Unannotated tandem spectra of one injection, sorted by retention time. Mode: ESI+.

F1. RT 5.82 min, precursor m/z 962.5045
High (>30%): 531.2753, 415.2127, 263.1271, 532.2793, 397.2019
Mid (10-30%): 281.1367, 416.2122, 307.1168, 243.1010, 411.1819

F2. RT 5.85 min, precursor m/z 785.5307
High (>30%): 268.2625
Mid (10-30%): 371.3228, 269.2600
Low (<10%): 372.3332, 599.4984, 402.7964, 217.1027, 650.0145, 210.8905, 311.1303

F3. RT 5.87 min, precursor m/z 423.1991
High (>30%): 423.1954
Mid (10-30%): 224.1618, 252.9219, 195.1118, 209.1299, 359.1494, 334.9231
Low (<10%): 214.9698, 347.2664, 240.2280

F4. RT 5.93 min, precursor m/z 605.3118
High (>30%): 325.1403
Mid (10-30%): 329.1651, 453.9033, 363.1337, 520.7995, 274.9453, 587.0693, 427.2993, 330.0887, 240.2299

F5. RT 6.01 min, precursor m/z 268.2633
High (>30%): 268.2644
Mid (10-30%): 211.2014

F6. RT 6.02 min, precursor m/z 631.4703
High (>30%): 268.2640, 290.2439, 469.0492, 351.2978, 329.3184
Mid (10-30%): 451.0338, 470.0541
Low (<10%): 269.2703, 352.2965, 327.1438

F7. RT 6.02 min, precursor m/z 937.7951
High (>30%): 329.3165, 268.2627
Mid (10-30%): 330.3174, 337.1033, 269.2671
Low (<10%): 325.1389, 338.1101, 331.3303, 619.2869, 627.2901

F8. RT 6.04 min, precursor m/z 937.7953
High (>30%): 329.3163, 268.2627
Mid (10-30%): 330.3179, 337.1040, 269.2657
Low (<10%): 325.1412, 338.1057, 331.3256, 355.1524

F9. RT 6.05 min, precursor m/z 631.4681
High (>30%): 268.2608, 290.2470, 351.2989, 469.0468
Mid (10-30%): 291.2484, 269.2657, 352.3026, 451.0341, 329.3152, 292.2565

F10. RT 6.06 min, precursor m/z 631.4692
High (>30%): 268.2630, 290.2441, 351.2993
Mid (10-30%): 329.3156, 269.2656, 352.3012, 291.2494
Low (<10%): 337.1407, 451.0370, 292.2600

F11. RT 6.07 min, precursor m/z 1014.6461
High (>30%): 329.3159, 268.2640
Mid (10-30%): 330.3177, 269.2661
Low (<10%): 381.1281, 578.4547, 656.3031, 271.2704, 383.1519, 356.1613

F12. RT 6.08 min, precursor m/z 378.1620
High (>30%): 294.2805, 373.1589, 341.2861, 311.2770, 340.2902, 310.2770, 313.2939, 249.8815, 355.1452, 265.2754

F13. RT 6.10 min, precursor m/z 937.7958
High (>30%): 329.3153, 268.2618
Mid (10-30%): 330.3188, 269.2656
Low (<10%): 355.1520, 356.1541, 270.2679, 579.3625

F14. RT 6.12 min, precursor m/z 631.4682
High (>30%): 268.2627, 290.2447, 351.2990
Mid (10-30%): 269.2674, 291.2463, 329.3160
Low (<10%): 253.2151, 330.3266, 373.1544, 355.1497

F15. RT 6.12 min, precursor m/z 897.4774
High (>30%): 373.1543, 355.1458, 337.1357, 190.9570
Mid (10-30%): 374.1584, 319.1268, 621.2745, 519.3382, 356.1500, 325.1405

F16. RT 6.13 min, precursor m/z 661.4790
High (>30%): 268.2629, 351.2979, 269.2652, 329.3195
Mid (10-30%): 303.1630, 290.2481, 356.1526, 385.1552, 457.0886, 352.3051

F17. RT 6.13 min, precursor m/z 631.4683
High (>30%): 268.2648, 351.2995, 290.2440, 355.1509, 329.3171
Mid (10-30%): 367.1446, 352.3078, 567.3602, 291.2495, 385.1578

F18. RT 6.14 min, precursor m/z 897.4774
High (>30%): 355.1472, 373.1562, 337.1312, 537.3516
Mid (10-30%): 357.1400, 319.1263, 356.1554, 391.1710, 541.3483, 621.2845

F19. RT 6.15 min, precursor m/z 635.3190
High (>30%): 355.1481, 337.1363, 290.2451
Mid (10-30%): 373.1598, 190.9555, 268.2626, 318.2186, 319.1320, 317.2106, 339.1284

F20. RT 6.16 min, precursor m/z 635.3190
High (>30%): 355.1466, 373.1656
Mid (10-30%): 451.0046, 374.1557, 319.1257, 356.1510, 321.1182, 337.1276
Low (<10%): 290.2406, 472.0689

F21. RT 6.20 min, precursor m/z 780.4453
High (>30%): 457.2312, 500.2770, 337.2726, 458.2368
Mid (10-30%): 694.0066, 502.2857, 501.2698, 338.2746, 184.0768, 336.2799

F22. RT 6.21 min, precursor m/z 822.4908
High (>30%): 542.3187, 483.2484, 484.2487, 543.3232
Low (<10%): 544.3286, 184.0778, 337.2737, 541.4503, 244.1738, 539.3331

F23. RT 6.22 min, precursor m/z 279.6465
High (>30%): 184.0755, 240.0991, 241.1022
Mid (10-30%): 175.1177, 233.1287, 224.1013, 213.1567, 246.9967, 238.2207, 181.0233

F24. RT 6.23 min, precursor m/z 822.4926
High (>30%): 483.2451, 542.3217, 543.3213
Mid (10-30%): 484.2464
Low (<10%): 337.2758, 184.0755, 325.2099, 185.0882, 636.8419, 633.7369

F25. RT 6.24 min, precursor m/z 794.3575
High (>30%): 794.3570, 734.3317
Mid (10-30%): 735.3370, 292.2058, 555.0213, 267.1701
Low (<10%): 480.3224, 256.8674, 412.2499, 533.2880

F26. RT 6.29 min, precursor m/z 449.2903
High (>30%): 324.2060, 350.1827, 367.2102, 325.2039, 268.1121
Mid (10-30%): 351.1912, 269.1130, 225.1017, 345.2314, 242.1232

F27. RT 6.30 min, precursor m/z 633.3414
High (>30%): 339.1545
Mid (10-30%): 340.1613, 213.1132, 316.2152, 338.1839, 473.1983, 317.0926, 526.0433, 303.1490, 330.0453

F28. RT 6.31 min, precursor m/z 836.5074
High (>30%): 542.3207, 483.2448
Mid (10-30%): 543.3241, 484.2494, 520.3398
Low (<10%): 774.3629, 834.3780, 714.3533, 522.3476, 521.3307

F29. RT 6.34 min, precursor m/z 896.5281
High (>30%): 520.3408, 542.3287, 483.2493
Mid (10-30%): 521.3362, 341.2682, 771.3569, 455.1940, 854.3316, 514.1076, 586.3807

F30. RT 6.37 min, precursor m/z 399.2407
High (>30%): 319.2176, 381.1598, 275.1931, 365.1530, 293.2012, 301.2116, 195.0664, 268.1678, 215.0689, 331.2068

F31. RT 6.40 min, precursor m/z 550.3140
High (>30%): 337.2706, 473.3470
Mid (10-30%): 341.2635, 338.2686, 339.2810, 204.1437, 479.2657, 263.2309, 386.2956, 492.2900

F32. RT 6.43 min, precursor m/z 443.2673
High (>30%): 195.1235, 202.0535, 226.0580, 363.2418, 286.0392, 325.2603, 248.0418, 408.3035, 201.1255, 217.1535

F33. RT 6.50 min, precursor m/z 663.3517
High (>30%): 369.1707, 387.1719
Mid (10-30%): 370.1611, 190.9538, 345.1467, 340.1614
Low (<10%): 333.1548, 389.1694, 292.9017, 341.2061

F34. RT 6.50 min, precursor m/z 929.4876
High (>30%): 385.2914
Mid (10-30%): 487.2278, 386.2935, 339.1611
Low (<10%): 387.2961, 925.0039, 488.2318, 340.1648, 363.3137, 588.3453

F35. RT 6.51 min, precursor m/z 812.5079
High (>30%): 518.3220, 459.2464
Mid (10-30%): 460.2487, 519.3206
Low (<10%): 520.3228, 487.2338, 809.6170, 519.3705, 515.8371, 280.2691

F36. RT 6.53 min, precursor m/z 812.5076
High (>30%): 518.3218, 459.2484
Mid (10-30%): 460.2526, 519.3221
Low (<10%): 520.3290, 481.2130, 809.6332, 461.2509, 331.1731, 560.4930

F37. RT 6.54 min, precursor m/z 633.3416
High (>30%): 339.1531, 340.1570
Mid (10-30%): 631.2664, 535.3060, 219.1319, 249.1619, 394.1967, 633.3484, 269.1304, 512.2521

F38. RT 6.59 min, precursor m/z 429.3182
High (>30%): 429.3169
Low (<10%): 374.2849, 318.1852, 320.9916, 258.1687, 393.2144, 285.2573, 295.1670, 241.2031, 216.1677

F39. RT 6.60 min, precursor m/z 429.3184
High (>30%): 429.3183
Low (<10%): 387.1666, 297.2204, 427.2175, 215.1767, 279.1630, 229.1702, 346.2237, 357.2279, 379.2574

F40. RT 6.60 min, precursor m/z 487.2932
High (>30%): 485.3266, 218.9471, 240.1492, 300.1577, 351.1633, 393.2886, 309.2224, 372.6868, 276.9412, 252.1645

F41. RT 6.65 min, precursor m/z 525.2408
High (>30%): 445.2822, 525.2409
Mid (10-30%): 233.0681, 446.2855, 419.2637, 375.2405, 401.2570, 357.2328, 331.2167
Low (<10%): 251.0805

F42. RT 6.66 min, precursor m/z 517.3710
High (>30%): 517.3710
Mid (10-30%): 390.2463
Low (<10%): 201.1073, 356.2232, 233.0728, 312.9676, 246.9833, 383.2045, 175.8720, 425.3164

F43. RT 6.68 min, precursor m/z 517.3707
High (>30%): 517.3671
Mid (10-30%): 184.0730, 293.1476
Low (<10%): 229.0783, 276.1981, 339.6930, 252.0800, 461.2411, 203.0600, 346.2313

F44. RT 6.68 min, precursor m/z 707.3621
High (>30%): 707.3614
Low (<10%): 605.4217, 607.4257, 606.4238, 608.4309, 407.1791, 413.1976, 705.3533, 403.7402, 690.5084

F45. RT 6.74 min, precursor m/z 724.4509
High (>30%): 355.2813, 413.1978, 627.4677, 257.2472, 649.4503, 213.2210, 415.2536, 177.1153, 628.4763
Mid (10-30%): 221.1352

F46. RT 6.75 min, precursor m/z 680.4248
High (>30%): 353.1726, 311.2556, 257.2483, 312.2615, 605.4282, 213.2242, 283.1746, 583.4439, 415.2538, 301.2703

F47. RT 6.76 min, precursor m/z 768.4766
High (>30%): 693.4739, 688.5138, 257.2481, 689.5165, 672.5021, 177.1149
Mid (10-30%): 221.1413, 671.4924, 301.2748, 627.4701

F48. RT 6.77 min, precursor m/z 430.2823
High (>30%): 297.1880, 298.2171, 247.0831, 207.1712, 343.1527, 242.1955, 327.2804, 348.2328, 283.0962, 269.2702

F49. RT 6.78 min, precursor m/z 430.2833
High (>30%): 333.2943, 199.1329, 324.2423, 299.2431, 262.2506, 239.0313, 271.2727, 229.1609
Mid (10-30%): 403.2997

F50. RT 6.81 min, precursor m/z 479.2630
High (>30%): 479.2612, 399.3073
Low (<10%): 400.3113

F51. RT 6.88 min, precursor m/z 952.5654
High (>30%): 399.3083
Mid (10-30%): 400.3082, 479.2675, 377.3164, 378.3355
Low (<10%): 401.3086, 501.2425, 467.3326, 719.7325, 644.3338

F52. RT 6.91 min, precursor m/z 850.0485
High (>30%): 808.0016
Mid (10-30%): 809.0021
Low (<10%): 495.2313, 770.7230, 675.9729

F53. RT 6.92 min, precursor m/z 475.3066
High (>30%): 399.3093, 179.1091
Mid (10-30%): 215.1421
Low (<10%): 195.1267, 303.2389, 229.1550, 175.0697, 234.1700, 461.9077, 446.7315

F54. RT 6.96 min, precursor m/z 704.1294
High (>30%): 281.2445, 383.1871, 395.1846, 605.4055, 413.1815
Mid (10-30%): 371.2254, 177.1149, 327.1995, 578.5388, 561.4900

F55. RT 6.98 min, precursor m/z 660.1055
High (>30%): 353.1712
Mid (10-30%): 627.3569, 354.1785, 437.2335, 486.3078, 581.3464, 503.3048, 522.3095, 496.3058, 597.3564

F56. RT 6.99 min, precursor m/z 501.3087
High (>30%): 292.9149, 219.1205, 239.1486, 353.1789, 454.2616, 403.2262, 363.1541, 303.1043, 367.3164, 381.2952

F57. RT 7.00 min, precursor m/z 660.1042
High (>30%): 353.1756
Mid (10-30%): 443.3309, 569.3160, 228.1553, 380.2433, 625.3711, 657.3674, 459.2757, 393.1966, 553.3289

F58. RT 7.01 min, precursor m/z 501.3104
High (>30%): 315.1512, 334.9555, 307.1548, 292.9153, 300.1469, 441.2613, 268.1392, 422.3673, 475.9461, 270.1398

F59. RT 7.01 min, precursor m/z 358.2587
High (>30%): 296.2950
Mid (10-30%): 297.3000, 218.1373
Low (<10%): 246.1379, 172.0755, 214.1817, 223.1460, 233.0743, 216.1847, 301.1604

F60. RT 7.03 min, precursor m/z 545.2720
High (>30%): 545.2726
Low (<10%): 425.3206, 388.7031, 268.2560, 390.2274, 543.2484, 502.3776, 389.2544, 391.2038, 317.1271

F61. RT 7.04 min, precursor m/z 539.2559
High (>30%): 539.2535, 459.2988
Mid (10-30%): 415.2741, 460.3059, 433.2855, 389.2593, 434.2868
Low (<10%): 233.0679, 251.0802, 189.0412

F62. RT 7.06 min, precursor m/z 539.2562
High (>30%): 539.2549, 459.2988
Mid (10-30%): 233.0715, 433.2825, 345.2245, 415.2770, 371.2470, 460.3058, 416.2824
Low (<10%): 389.2614

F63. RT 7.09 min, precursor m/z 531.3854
High (>30%): 531.3793
Mid (10-30%): 209.1159, 221.1384, 282.1635, 366.1918, 287.1913, 327.0186, 344.0768, 233.0765, 409.2827

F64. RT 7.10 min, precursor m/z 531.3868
High (>30%): 531.3874
Mid (10-30%): 529.3174, 240.2387, 178.1820, 495.2667, 529.6610, 310.8830, 313.6881
Low (<10%): 374.1814, 422.2252

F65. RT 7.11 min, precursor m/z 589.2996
High (>30%): 589.2993
Low (<10%): 509.3384, 587.2773, 531.6768, 437.2276, 469.3484, 221.1401, 507.3172, 210.1223, 377.8820

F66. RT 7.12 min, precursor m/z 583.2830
High (>30%): 583.2819, 503.3252
Mid (10-30%): 504.3259, 459.3023
Low (<10%): 569.3098, 233.0680, 278.1013, 447.2961, 389.2572, 227.1311

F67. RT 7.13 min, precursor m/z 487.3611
High (>30%): 487.3596
Mid (10-30%): 427.2090
Low (<10%): 345.2097, 228.0693, 218.1003, 233.0678, 341.2379, 245.1524, 272.1975, 435.3491

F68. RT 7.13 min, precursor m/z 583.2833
High (>30%): 583.2809, 503.3262
Mid (10-30%): 459.2978, 504.3274
Low (<10%): 505.3414, 251.0854, 460.3012, 371.2466, 233.0765, 415.2758

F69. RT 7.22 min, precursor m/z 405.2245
High (>30%): 325.2665
Mid (10-30%): 347.2159, 405.2223, 204.0797, 393.1858, 375.1817
Low (<10%): 295.1189, 327.2651, 197.1018, 210.0865

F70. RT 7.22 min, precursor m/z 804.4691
High (>30%): 707.4853, 708.4893
Mid (10-30%): 325.2695
Low (<10%): 709.4894, 439.2003, 405.2291, 326.2700, 723.4688, 427.2011, 422.1942

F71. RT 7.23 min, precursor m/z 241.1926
High (>30%): 241.1916, 185.1290
Mid (10-30%): 213.1684, 170.0976, 172.1411, 186.1290
Low (<10%): 183.1151, 197.1363

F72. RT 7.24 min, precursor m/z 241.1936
High (>30%): 241.1930, 185.1305
Mid (10-30%): 187.1476, 213.1638, 183.1210
Low (<10%): 214.1654, 200.1655, 212.1463, 212.1718, 202.1278

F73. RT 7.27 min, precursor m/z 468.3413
High (>30%): 369.2963, 370.2977, 404.2733
Mid (10-30%): 359.2508, 271.1916, 290.2018, 391.2775, 465.2205, 466.2246, 371.3008

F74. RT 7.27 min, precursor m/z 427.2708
High (>30%): 329.2332, 185.1256, 347.2433, 311.2188
Mid (10-30%): 321.2311, 217.1933, 391.1837, 394.2778, 269.1469, 247.2035

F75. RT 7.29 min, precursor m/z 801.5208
High (>30%): 707.4853, 515.2622, 471.2343, 600.4954, 599.5073, 449.2389, 798.4949, 427.2060
Mid (10-30%): 702.5343, 729.4131

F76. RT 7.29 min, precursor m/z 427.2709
High (>30%): 329.2342, 330.2402
Mid (10-30%): 303.2127, 409.1956, 391.1847, 347.2419, 236.1300, 267.2032, 268.1796, 256.2068

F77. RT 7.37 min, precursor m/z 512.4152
High (>30%): 447.3038, 509.2531, 177.1124, 359.2488, 386.2811, 397.1996, 389.1870, 403.2686, 435.3161, 395.3073

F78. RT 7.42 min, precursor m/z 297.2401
High (>30%): 177.0357, 239.2041, 254.2812, 193.1992, 203.1814, 175.0942, 218.1656, 266.9941

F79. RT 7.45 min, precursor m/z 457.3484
High (>30%): 457.3458
Mid (10-30%): 295.1706
Low (<10%): 410.3290, 271.1662, 397.2273, 208.1345, 181.0447, 255.2098, 361.2657, 181.0984

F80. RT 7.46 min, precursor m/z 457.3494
High (>30%): 457.3494
Mid (10-30%): 226.1437, 181.1199, 208.1386
Low (<10%): 209.1267, 397.2057, 324.1754, 199.1219, 266.1140, 363.2333

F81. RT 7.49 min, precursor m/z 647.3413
High (>30%): 647.3408
Low (<10%): 527.3907, 528.4157, 505.3359, 363.2120, 539.3264, 421.2510, 331.2106, 621.8642, 305.1619

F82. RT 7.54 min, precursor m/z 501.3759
High (>30%): 501.3754
Mid (10-30%): 441.2262
Low (<10%): 345.2142, 386.1910, 341.1830, 235.0729, 443.2245, 384.1775, 195.0574, 383.2983

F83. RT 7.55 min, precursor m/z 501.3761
High (>30%): 501.3751
Mid (10-30%): 441.2205
Low (<10%): 442.2272, 195.1391, 443.2256, 436.2251, 267.1158, 339.1591, 193.0879, 224.1228

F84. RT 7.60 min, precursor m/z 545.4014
High (>30%): 545.4026, 312.1824
Mid (10-30%): 207.1371, 435.2168, 234.1508, 505.3424, 179.0734, 504.8293, 354.1959, 494.1703

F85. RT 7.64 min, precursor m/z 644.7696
High (>30%): 627.3567, 613.3416, 349.1864, 283.1782, 371.2294, 641.3729, 233.1760, 635.3887, 551.3411, 254.1391

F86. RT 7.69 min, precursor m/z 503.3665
High (>30%): 442.2175, 441.2321, 427.3459, 423.2325, 491.2700, 189.1184, 177.0917, 338.2020, 233.1727, 501.3336

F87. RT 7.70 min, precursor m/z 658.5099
High (>30%): 271.2629, 486.2635, 393.2084, 447.2896, 485.2462, 441.2265, 417.3001, 582.3578, 218.0916, 560.2699

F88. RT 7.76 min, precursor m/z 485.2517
High (>30%): 485.2505
Low (<10%): 405.3016, 356.2265, 365.3097, 195.1246, 256.2060, 483.2944, 482.2979, 375.2824, 383.3394

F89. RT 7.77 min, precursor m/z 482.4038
High (>30%): 383.3109, 355.2227
Mid (10-30%): 384.3148, 479.2738, 371.2186, 356.2215, 257.2155, 347.2513
Low (<10%): 480.2801, 417.2779

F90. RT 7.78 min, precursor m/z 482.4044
High (>30%): 383.3111
Mid (10-30%): 384.3200, 373.2632
Low (<10%): 479.2361, 285.2084, 329.2389, 385.3202, 480.2923, 355.2173, 417.2806

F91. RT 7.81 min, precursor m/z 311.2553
High (>30%): 311.2575
Mid (10-30%): 228.0878, 251.2377, 268.2636, 302.2093
Low (<10%): 226.2229

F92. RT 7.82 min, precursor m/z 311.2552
High (>30%): 311.2556
Low (<10%): 301.1111, 219.1449

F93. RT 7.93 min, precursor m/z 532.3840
High (>30%): 529.2715, 530.2715
Low (<10%): 530.3124, 442.4857, 239.1465, 252.1462, 494.2852, 440.7437, 337.2691, 404.2074

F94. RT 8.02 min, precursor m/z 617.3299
High (>30%): 617.3298
Low (<10%): 497.3800, 583.3317, 614.3531, 580.7098, 188.0989, 177.1098, 315.1567, 424.2415, 210.1169

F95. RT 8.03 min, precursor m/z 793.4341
High (>30%): 793.4333
Mid (10-30%): 692.4984
Low (<10%): 693.4994, 481.2923, 184.0711, 621.4894, 691.5084, 482.2936, 694.5129, 599.5143

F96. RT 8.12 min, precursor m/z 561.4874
High (>30%): 245.2247, 561.4805, 263.2332
Mid (10-30%): 543.4786, 335.2955, 189.1629, 219.2114, 193.1581, 511.3352, 221.2242

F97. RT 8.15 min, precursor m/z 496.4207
High (>30%): 367.2260, 493.2895, 368.2302, 494.2911, 184.0712
Mid (10-30%): 321.1241, 369.3559, 328.2449, 437.2061, 367.2636

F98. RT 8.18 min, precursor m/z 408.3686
High (>30%): 337.2050, 319.1989
Mid (10-30%): 253.1711, 241.1066, 389.2906, 224.1076, 258.1176, 352.1783, 406.2804, 227.1796

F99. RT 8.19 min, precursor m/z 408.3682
High (>30%): 337.2048
Mid (10-30%): 319.1961, 355.2246, 346.2631, 261.1595, 195.1341, 261.1357, 394.2831, 185.1370, 277.1691

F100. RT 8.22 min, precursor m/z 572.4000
High (>30%): 447.2901, 389.2516, 505.3361, 331.2100, 503.3172, 502.3311, 313.2008, 563.3671
Mid (10-30%): 545.3644, 371.2409

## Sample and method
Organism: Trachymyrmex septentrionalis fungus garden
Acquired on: maXis
Method: C18 reversed phase, ESI, maXis Q-TOF
Material: fungus garden
Extract: dichloromethane/methanol
Dataset: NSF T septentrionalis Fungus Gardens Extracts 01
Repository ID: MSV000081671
